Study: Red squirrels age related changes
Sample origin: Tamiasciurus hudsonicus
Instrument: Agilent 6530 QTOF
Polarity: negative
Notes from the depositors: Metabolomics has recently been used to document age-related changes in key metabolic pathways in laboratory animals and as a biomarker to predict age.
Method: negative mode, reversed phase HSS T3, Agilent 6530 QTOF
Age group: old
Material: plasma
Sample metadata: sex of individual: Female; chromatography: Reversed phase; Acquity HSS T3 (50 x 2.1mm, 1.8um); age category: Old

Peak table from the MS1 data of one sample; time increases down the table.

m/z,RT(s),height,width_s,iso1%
739.452,1358,2.9e3,2,-
916.550,1358,2.6e3,5,-
932.547,1358,2.4e3,13,61
838.486,1358,2.2e3,6,-
771.463,1358,2.1e3,3,-
668.410,1358,2.1e3,4,-
593.271,1358,2.0e3,5,-
401.148,1358,1.9e3,4,-
599.506,1358,7.2e3,3,42
634.385,1358,6.7e3,3,50
299.223,1358,6.3e3,3,-
707.423,1358,5.7e3,4,-
750.430,1358,5.2e3,3,51
904.522,1358,5.0e3,11,50
585.490,1358,5.0e3,3,51
745.576,1358,4.5e3,4,56
313.171,1358,3.6e3,4,-
922.552,1358,3.6e3,6,82
426.171,1358,3.4e3,3,41
759.591,1358,3.0e3,3,71
914.539,1358,3.0e3,2,-
768.451,1358,2.9e3,5,74
713.424,1358,2.8e3,2,-
930.536,1358,2.7e3,13,-
804.463,1358,2.6e3,12,-
450.308,1358,2.6e3,5,-
920.527,1358,2.4e3,13,-
901.548,1358,2.2e3,5,-
767.456,1358,1.9e3,13,-
669.427,1358,1.8e3,5,-
608.365,1358,1.8e3,4,-
704.401,1359,6.5e3,4,-
890.539,1359,5.4e3,3,53
542.339,1359,3.6e3,3,-
648.386,1359,3.4e3,4,-
818.484,1359,2.6e3,6,-
828.487,1359,2.3e3,4,-
744.438,1359,2.3e3,3,-
898.535,1359,2.1e3,3,60
918.534,1359,2.1e3,12,-
915.569,1359,1.7e3,5,-
690.413,1359,7.9e3,4,52
706.417,1359,5.2e3,5,-
874.528,1359,4.9e3,13,50
651.424,1359,3.5e3,4,-
842.487,1359,3.4e3,10,60
423.314,1359,3.0e3,3,-
746.443,1359,2.9e3,5,-
864.525,1359,2.8e3,5,-
866.519,1359,2.7e3,3,-
774.453,1359,2.6e3,13,-
902.535,1359,2.5e3,4,62
365.246,1359,2.4e3,3,-
577.413,1359,2.3e3,4,-
948.563,1359,2.3e3,6,-
934.552,1359,2.2e3,11,-
464.318,1359,2.1e3,2,-
640.388,1359,2.0e3,3,-
880.516,1359,1.9e3,5,-
856.506,1359,1.9e3,3,-
859.516,1359,1.7e3,17,-
672.372,1360,1.0e4,3,39
594.348,1360,7.8e3,4,-
720.419,1360,5.1e3,4,-
650.395,1360,3.0e3,4,-
683.418,1360,2.9e3,4,-
675.399,1360,2.7e3,2,-
884.510,1360,2.5e3,20,-
621.436,1360,2.5e3,3,-
848.509,1360,2.2e3,8,-
639.421,1360,2.1e3,3,-
463.333,1360,2.1e3,6,-
960.590,1360,2.0e3,3,-
437.328,1360,7.5e3,5,29
892.560,1360,5.9e3,5,33
474.173,1360,5.4e3,3,37
654.400,1360,5.0e3,3,-
405.302,1360,4.8e3,3,-
652.398,1360,3.2e3,9,-
325.273,1360,2.8e3,4,-
488.152,1360,2.6e3,4,48
800.469,1360,2.5e3,4,51
802.485,1360,2.5e3,4,-
353.305,1360,2.5e3,2,-
977.665,1360,2.2e3,5,-
663.417,1360,1.7e3,3,-
940.662,1361,8.2e3,5,62
684.412,1361,7.6e3,4,-
373.312,1361,6.5e3,5,28
986.615,1361,5.3e3,2,87
686.388,1361,4.8e3,4,65
775.453,1361,4.7e3,4,73
285.244,1361,4.3e3,3,-
401.292,1361,4.2e3,3,-
489.354,1361,2.8e3,5,-
964.867,1361,1.9e3,4,-
347.223,1361,8.4e3,3,-
355.287,1361,3.3e3,3,-
747.552,1361,2.4e3,2,-
469.349,1361,1.9e3,6,-
439.342,1362,8.7e3,3,-
596.361,1362,5.7e3,3,-
383.315,1362,2.7e3,3,29
653.429,1362,1.9e3,6,-
508.343,1362,7.7e3,5,46
609.472,1362,3.0e3,3,-
465.356,1362,2.8e3,3,-
463.339,1362,1.9e3,6,-
610.376,1363,1.1e4,3,37
954.646,1363,2.3e3,3,66
287.223,1363,2.1e3,2,-
636.366,1363,7.6e3,3,-
766.456,1363,5.1e3,4,45
854.542,1364,2.7e3,5,-
798.481,1364,2.2e3,10,62
754.452,1364,1.0e4,3,-
734.426,1364,8.0e3,3,-
649.519,1364,7.9e3,3,55
627.442,1364,3.5e3,2,-
476.187,1364,2.8e3,3,-
792.479,1364,2.7e3,3,-
793.483,1364,2.6e3,3,-
742.448,1364,2.5e3,6,-
957.648,1364,1.6e3,5,-
943.634,1365,8.2e3,2,74
690.402,1365,4.0e3,4,-
756.463,1365,3.5e3,5,-
842.512,1365,3.5e3,4,-
942.651,1365,2.6e3,3,-
609.463,1365,2.3e3,4,-
654.408,1365,2.2e3,4,-
721.449,1365,1.8e3,7,-
624.397,1365,1.8e3,4,-
758.456,1365,1.7e3,5,-
765.492,1365,1.7e3,10,-
455.331,1365,6.6e3,3,32
394.266,1365,5.0e3,3,-
668.412,1365,4.5e3,5,-
946.632,1365,3.0e3,2,-
748.448,1365,2.8e3,6,-
673.436,1365,2.7e3,4,-
603.433,1365,2.7e3,5,-
760.447,1365,2.7e3,9,58
465.350,1365,2.7e3,4,-
403.158,1365,2.5e3,3,-
669.426,1365,2.4e3,6,-
988.676,1365,2.3e3,3,-
738.459,1365,2.1e3,11,-
453.354,1366,1.1e4,6,29
337.193,1366,8.7e3,2,-
367.247,1366,8.0e3,3,25
116.928,1366,6.6e3,12,-
398.133,1366,6.4e3,3,-
466.167,1366,5.9e3,4,35
784.478,1366,5.0e3,5,50
922.631,1366,4.7e3,2,-
685.415,1366,4.0e3,5,-
762.463,1366,3.7e3,6,67
724.438,1366,3.1e3,7,-
769.486,1366,2.9e3,9,-
529.371,1366,2.8e3,5,39
768.469,1366,2.6e3,7,-
816.489,1366,2.5e3,4,-
487.337,1366,2.5e3,4,-
321.181,1366,2.2e3,4,-
990.684,1366,2.1e3,2,-
672.418,1366,2.1e3,6,-
491.351,1366,2.1e3,5,-
660.406,1366,2.0e3,6,-
750.458,1366,2.0e3,6,-
738.449,1366,2.0e3,4,-
507.345,1366,1.9e3,4,-
622.382,1366,1.8e3,4,-
400.132,1366,1.8e3,2,-
703.458,1366,1.8e3,7,-
996.679,1366,1.8e3,3,-
587.433,1366,1.7e3,4,-
661.401,1366,9.2e3,4,-
387.256,1366,7.9e3,3,-
662.404,1366,7.7e3,6,-
700.407,1366,7.5e3,4,61
790.516,1366,6.0e3,4,59
663.403,1366,5.8e3,5,63
506.327,1366,4.9e3,3,-
415.210,1366,4.4e3,3,-
693.421,1366,3.7e3,4,-
459.301,1366,3.5e3,5,-
792.487,1366,3.0e3,6,-
680.416,1366,3.0e3,7,-
697.444,1366,2.8e3,4,-
589.446,1366,2.5e3,12,-
869.535,1366,2.4e3,9,-
767.480,1366,2.4e3,5,-
640.411,1366,1.9e3,5,-
578.357,1366,1.9e3,6,-
739.465,1366,1.8e3,4,-
313.240,1366,1.8e3,3,-
717.458,1366,1.7e3,3,-
726.576,1366,1.7e3,3,-
684.418,1367,4.7e3,4,-
928.655,1367,3.7e3,2,-
443.314,1367,3.3e3,7,-
824.491,1367,2.6e3,7,52
716.437,1367,2.3e3,7,-
800.480,1367,2.3e3,9,59
591.451,1367,2.1e3,4,-
584.357,1367,2.1e3,2,-
609.453,1367,1.9e3,4,-
787.489,1367,1.9e3,11,-
409.188,1367,1.9e3,4,-
678.432,1367,1.1e4,3,43
726.457,1367,4.3e3,4,-
880.557,1367,3.2e3,4,-
746.444,1367,2.6e3,3,-
882.527,1367,2.1e3,4,-
771.493,1367,2.0e3,13,-
843.510,1367,1.9e3,13,-
475.330,1367,1.8e3,5,-
732.448,1368,5.9e3,11,48
804.497,1368,3.7e3,5,60
778.486,1368,3.6e3,6,55
427.164,1368,3.3e3,6,-
704.423,1368,3.0e3,4,-
752.456,1368,2.8e3,5,-
940.547,1368,2.5e3,5,-
770.481,1368,2.5e3,7,-
881.549,1368,1.9e3,9,-
751.466,1368,1.8e3,4,-
925.560,1368,1.7e3,3,-
523.357,1368,1.7e3,4,-
906.553,1368,4.7e3,11,52
750.450,1368,3.5e3,6,-
705.455,1368,3.0e3,10,-
580.363,1368,3.0e3,5,-
780.471,1368,2.8e3,7,61
930.543,1368,2.5e3,3,-
682.406,1368,2.5e3,6,-
744.441,1368,2.3e3,7,-
782.485,1368,2.2e3,9,-
772.476,1368,2.1e3,5,-
620.379,1368,2.0e3,5,-
833.519,1368,1.9e3,6,-
674.420,1369,5.3e3,3,60
335.221,1369,3.1e3,3,-
651.409,1369,2.5e3,5,-
614.521,1369,2.5e3,3,-
952.584,1369,2.4e3,12,61
599.505,1369,2.4e3,3,44
956.557,1369,1.6e3,7,-
890.545,1369,7.5e3,29,58
355.321,1369,5.4e3,3,-
709.451,1369,5.0e3,4,-
811.502,1369,3.1e3,10,-
706.440,1369,3.0e3,10,-
408.162,1369,2.0e3,6,-
696.417,1370,8.2e3,3,-
369.312,1370,5.4e3,3,-
933.560,1370,5.3e3,11,-
730.447,1370,5.2e3,4,49
697.429,1370,4.0e3,4,-
604.367,1370,3.8e3,3,-
452.344,1370,3.6e3,5,-
653.430,1370,3.2e3,3,-
834.531,1370,3.1e3,5,-
552.368,1370,3.1e3,3,-
788.498,1370,3.1e3,9,73
908.554,1370,3.1e3,15,-
901.561,1370,2.8e3,10,-
415.333,1370,2.5e3,3,-
440.188,1370,2.1e3,4,-
845.518,1370,4.6e3,19,-
650.402,1370,3.8e3,5,-
327.284,1370,2.6e3,2,-
728.437,1370,2.6e3,5,-
591.458,1370,2.3e3,14,-
806.507,1370,2.0e3,8,-
848.528,1371,7.4e3,16,49
950.569,1371,5.2e3,12,53
863.543,1371,4.0e3,9,-
746.463,1371,3.7e3,8,-
948.557,1371,3.6e3,7,60
924.549,1371,3.3e3,20,46
808.489,1371,3.3e3,11,-
894.556,1371,3.2e3,5,-
794.488,1371,3.2e3,11,53
621.447,1371,3.1e3,2,-
836.514,1371,2.8e3,8,-
942.560,1371,2.5e3,15,64
508.275,1371,2.5e3,2,-
893.561,1371,2.4e3,5,-
838.512,1371,2.4e3,9,-
800.490,1371,2.3e3,11,-
814.502,1371,2.3e3,7,-
768.480,1371,2.2e3,3,-
964.570,1371,2.2e3,10,-
932.552,1371,1.0e4,7,-
934.567,1371,1.0e4,10,49
874.544,1371,1.0e4,22,51
936.577,1371,6.2e3,8,52
920.570,1371,5.7e3,3,46
572.342,1371,3.8e3,3,-
840.509,1371,2.8e3,10,58
494.332,1371,2.6e3,5,-
882.543,1371,2.6e3,4,-
635.432,1371,2.3e3,9,-
553.377,1371,2.0e3,5,-
747.490,1371,1.9e3,13,-
670.424,1371,1.7e3,17,-
776.475,1372,3.3e3,5,-
896.546,1372,3.1e3,4,-
905.562,1372,2.6e3,10,-
733.465,1372,2.2e3,3,-
816.510,1372,2.1e3,5,-
774.471,1372,2.0e3,6,-
912.547,1372,1.8e3,6,60
798.501,1372,3.1e3,4,47
684.443,1372,3.1e3,3,-
421.331,1372,3.0e3,9,-
822.497,1372,2.3e3,7,-
766.484,1372,1.9e3,3,-
759.472,1372,1.8e3,5,-
372.311,1372,1.8e3,2,-
685.456,1372,1.7e3,5,-
531.348,1373,9.8e3,3,31
554.383,1373,9.4e3,3,38
722.459,1373,9.1e3,4,48
844.506,1373,8.8e3,14,-
744.454,1373,7.7e3,6,51
423.347,1373,4.4e3,4,-
637.509,1373,4.1e3,3,-
353.305,1373,3.2e3,4,-
663.424,1373,3.1e3,5,-
752.470,1373,2.6e3,6,-
757.494,1373,2.5e3,4,-
115.040,1373,2.1e3,3,-
753.476,1373,2.1e3,3,-
405.167,1373,1.8e3,4,-
759.483,1373,1.8e3,7,-
738.475,1373,1.7e3,8,-
594.397,1373,1.1e4,4,-
652.408,1373,1.0e4,3,57
848.654,1373,9.2e3,3,66
828.506,1373,8.9e3,16,-
541.376,1373,8.5e3,3,32
651.535,1373,7.7e3,3,51
688.436,1373,7.6e3,3,54
595.407,1373,7.0e3,3,-
735.612,1373,7.0e3,4,52
751.608,1373,6.8e3,3,55
355.157,1373,6.3e3,4,39
313.236,1373,6.3e3,2,-
525.380,1373,5.8e3,5,34
442.167,1373,5.4e3,4,41
291.209,1373,5.1e3,3,-
863.558,1373,4.7e3,3,-
644.408,1373,4.5e3,4,-
663.417,1373,4.0e3,5,-
341.226,1373,3.8e3,2,-
636.421,1373,3.6e3,5,-
468.328,1373,3.6e3,2,-
964.717,1373,3.3e3,3,-
477.356,1373,3.2e3,3,-
898.658,1373,3.2e3,3,-
645.418,1373,3.1e3,4,-
394.329,1373,3.1e3,3,-
624.431,1373,3.0e3,4,-
802.623,1373,2.7e3,2,-
374.134,1373,2.6e3,3,-
802.504,1373,2.6e3,13,55
325.205,1373,2.4e3,3,-
811.672,1373,2.2e3,2,-
785.490,1373,1.9e3,6,-
942.690,1373,1.8e3,9,-
917.694,1373,1.7e3,3,-
613.401,1374,7.6e3,4,39
873.639,1374,7.4e3,3,67
435.346,1374,7.2e3,4,29
341.304,1374,7.1e3,4,26
419.350,1374,6.5e3,3,-
785.628,1374,6.1e3,3,53
864.541,1374,4.7e3,22,49
499.365,1374,4.3e3,4,-
397.232,1374,3.7e3,4,-
777.479,1374,3.5e3,5,-
903.556,1374,3.5e3,9,-
786.496,1374,3.3e3,7,52
987.698,1374,2.9e3,3,76
788.512,1374,2.8e3,17,-
824.504,1374,2.6e3,5,-
855.532,1374,2.4e3,22,-
778.497,1374,2.4e3,6,-
696.442,1374,2.1e3,3,-
827.619,1374,2.0e3,3,-
971.723,1374,1.8e3,4,-
782.504,1374,1.7e3,18,-
797.509,1374,1.6e3,6,-
791.524,1374,2.4e3,3,-
795.511,1374,1.9e3,8,-
730.463,1374,1.8e3,4,-
711.504,1375,9.1e3,5,-
